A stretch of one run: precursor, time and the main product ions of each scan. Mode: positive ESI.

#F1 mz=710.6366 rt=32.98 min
	411.2713   59%
	413.3133   4%
	437.3398   100%
	438.2266   4%
	439.3211   54%
	465.5446   11%
	467.1681   10%
	493.3632   6%
	549.4015   42%
	551.6041   14%
	577.4715   40%
	642.8347   14%

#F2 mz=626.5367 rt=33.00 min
	327.2907   20%
	353.3721   9%
	355.3143   6%
	437.3304   5%
	465.4257   100%
	467.2545   5%
	591.5818   4%
	609.4742   13%

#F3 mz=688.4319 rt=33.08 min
	267.0365   15%
	343.2278   15%
	355.1428   15%
	356.3133   15%
	429.0358   15%
	430.0450   36%
	431.0799   100%
	432.0935   29%
	432.9732   76%
	458.8644   15%
	459.4101   14%
	507.2727   5%
	527.8182   5%
	619.6846   37%
	643.3636   5%
	670.0553   13%
	670.8550   25%

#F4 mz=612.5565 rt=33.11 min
	221.1301   5%
	269.0937   5%
	313.2904   10%
	339.0764   11%
	341.2674   4%
	354.9879   52%
	356.0186   40%
	356.9822   100%
	371.0975   5%
	372.9719   7%
	577.5446   13%
	594.9911   13%

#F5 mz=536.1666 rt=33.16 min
	281.0222   47%
	502.7924   32%
	518.8021   100%

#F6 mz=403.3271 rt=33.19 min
	242.8553   8%
	321.0440   5%
	328.9650   29%
	334.9741   100%
	342.9933   10%
	345.1304   5%
	356.8373   26%
	371.8620   6%
	385.1064   36%

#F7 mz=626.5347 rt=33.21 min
	327.3113   31%
	353.2020   16%
	437.3044   11%
	465.2961   100%
	467.4234   8%
	609.4341   12%

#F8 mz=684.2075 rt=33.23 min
	281.1094   4%
	340.9171   25%
	354.9687   23%
	428.9375   100%

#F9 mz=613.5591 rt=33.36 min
	221.1117   12%
	243.2222   4%
	267.0475   4%
	269.0393   4%
	282.1069   10%
	282.9588   8%
	314.3315   26%
	339.3723   5%
	342.0411   4%
	355.0068   59%
	356.0762   72%
	357.0854   84%
	358.1313   100%
	371.9498   6%
	418.0953   6%
	452.2222   8%
	468.4601   6%
	544.7175   24%
	555.9582   4%
	578.6121   14%
	579.9874   8%
	587.8571   5%

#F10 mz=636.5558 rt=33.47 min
	337.2754   17%
	339.1279   35%
	365.2340   23%
	451.4056   7%
	461.2342   7%
	471.9942   12%
	565.5076   8%
	591.6737   10%
	601.5620   100%
	619.4857   86%

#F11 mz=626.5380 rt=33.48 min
	327.2581   27%
	353.2000   8%
	465.3249   100%
	609.3605   12%

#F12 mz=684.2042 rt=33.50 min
	266.9139   5%
	281.1768   4%
	340.9558   27%
	355.1373   20%
	384.3756   5%
	410.3089   4%
	428.9300   100%

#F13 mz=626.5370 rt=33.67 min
	327.2300   27%
	353.3183   7%
	355.2219   12%
	465.3194   100%
	609.1175   12%

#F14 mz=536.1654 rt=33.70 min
	280.9876   53%
	298.8988   4%
	502.8535   40%
	518.7964   100%

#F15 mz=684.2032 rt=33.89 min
	340.9800   47%
	355.1505   18%
	358.6855   8%
	410.1920   6%
	428.9453   100%

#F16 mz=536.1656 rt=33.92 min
	221.2173   5%
	281.0113   40%
	502.9455   35%
	518.7531   100%

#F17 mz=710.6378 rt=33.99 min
	411.3389   50%
	412.0932   5%
	437.2894   100%
	439.3664   28%
	465.3742   14%
	549.5229   31%
	560.8562   5%
	577.5363   35%
	664.8221   7%
	693.2056   24%
	693.7445   13%

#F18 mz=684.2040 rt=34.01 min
	267.0491   6%
	340.9572   32%
	354.9632   14%
	358.7890   5%
	428.9267   100%

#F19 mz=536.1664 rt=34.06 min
	281.0093   52%
	298.7441   5%
	502.7610   31%
	518.7590   100%

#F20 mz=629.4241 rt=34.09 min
	355.1277   99%
	356.2370   100%
	383.4075   9%
	436.0432   18%
	440.4112   54%
	454.3553   27%
	494.0909   5%
	547.7648   13%
	555.8182   7%
	560.6874   48%
	561.7975   33%
	569.0909   5%
	600.2294   14%
	603.0909   5%

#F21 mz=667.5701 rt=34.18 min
	366.3253   12%
	367.2108   25%
	368.3153   100%
	369.2000   40%
	393.4026   12%
	394.2876   25%
	478.3245   10%
	493.0909   5%
	598.8182   6%
	599.9535   12%
	621.4546   4%
	650.5482   29%

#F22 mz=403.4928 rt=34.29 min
	226.9343   14%
	238.8602   4%
	251.0047   9%
	328.8444   10%
	334.9168   100%
	342.9619   10%
	356.9991   17%
	358.1309   5%
	361.9531   13%
	368.3533   6%
	383.7353   6%
	385.1897   25%
	386.1974   6%

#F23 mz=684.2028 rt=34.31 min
	341.0918   33%
	354.9862   28%
	429.0157   100%
	444.9993   6%

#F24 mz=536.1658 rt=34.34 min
	280.9947   44%
	502.7897   35%
	518.7786   100%

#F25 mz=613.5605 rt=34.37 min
	269.1007   6%
	281.8627   6%
	284.0426   12%
	314.3895   5%
	337.8711   4%
	339.1857   11%
	340.1388   10%
	355.1470   47%
	355.9976   91%
	356.9747   100%
	358.0875   94%
	368.4045   4%
	438.4543   7%
	452.3163   4%
	466.1753   11%
	480.2341   5%
	505.5409   8%
	596.5419   18%

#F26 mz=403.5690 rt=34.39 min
	239.0453   6%
	257.8652   5%
	260.3223   7%
	267.2272   5%
	274.8549   5%
	277.0075   6%
	329.1185   6%
	334.9303   100%
	335.7698   6%
	356.9632   34%
	385.3052   19%
	386.1637   24%

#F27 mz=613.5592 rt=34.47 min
	221.1451   5%
	267.9599   5%
	270.1261   4%
	281.0431   5%
	283.1787   10%
	314.3885   19%
	339.3755   7%
	342.2255   7%
	355.0439   55%
	355.9756   71%
	357.1096   100%
	358.0750   91%
	451.0470   7%
	452.3197   6%
	505.7319   13%
	544.8603   12%
	545.7391   10%
	578.4345   22%
	579.6873   6%
	594.9648   5%
	595.4957   5%
	596.0444   22%

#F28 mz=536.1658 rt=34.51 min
	280.9826   53%
	502.8081   32%
	518.7682   100%

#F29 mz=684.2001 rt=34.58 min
	267.1409   7%
	341.0225   39%
	355.1120   24%
	428.9156   100%
	666.3670   9%

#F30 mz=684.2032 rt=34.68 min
	267.0802   4%
	341.0720   35%
	355.1170   27%
	428.9355   100%
	666.5175   9%

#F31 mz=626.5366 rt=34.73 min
	327.1621   40%
	353.2059   6%
	355.2770   6%
	437.3625   7%
	465.2510   100%
	467.3363   6%
	479.3026   5%
	609.5215   25%

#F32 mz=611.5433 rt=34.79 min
	221.1249   10%
	267.1017   5%
	268.0963   6%
	281.0881   5%
	282.1410   5%
	355.0072   66%
	356.0024   100%
	371.9996   6%
	576.5206   6%

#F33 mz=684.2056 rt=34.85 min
	221.0869   6%
	266.9652   8%
	340.9578   28%
	355.1126   19%
	410.1877   4%
	428.9409   100%
	615.7574   5%

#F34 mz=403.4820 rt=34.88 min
	226.9644   11%
	238.8589   5%
	241.0412   5%
	250.9140   8%
	254.9531   5%
	295.1367   4%
	334.8477   100%
	342.9492   8%
	356.8857   37%
	358.9571   5%
	385.0721   22%
	385.8666   29%

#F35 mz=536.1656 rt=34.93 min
	281.0018   49%
	502.7494   32%
	518.7756   100%

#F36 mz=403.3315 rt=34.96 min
	240.9523   5%
	243.0779   11%
	256.9557   8%
	284.8994   10%
	303.9630   5%
	311.3191   6%
	321.0363   6%
	328.3265   5%
	334.8371   100%
	340.2273   8%
	343.0423   6%
	356.9306   29%
	357.6625   17%
	376.7694   4%
	385.2112   17%
	386.0825   12%

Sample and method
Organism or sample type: Mus musculus
MS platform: LTQ-FT Thermo Scientific
Run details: genotype: wild type; treatment: fed high-fat diet; material: hepatocyte lipid droplets; method: TG positive mode LC-MS, LTQ ion trap
Project: MetaboLights MTBLS26 - GNPS Lipidomic analysis of lipid droplets from murine hepatocytes reveals distinct signatures for nutritional stress.
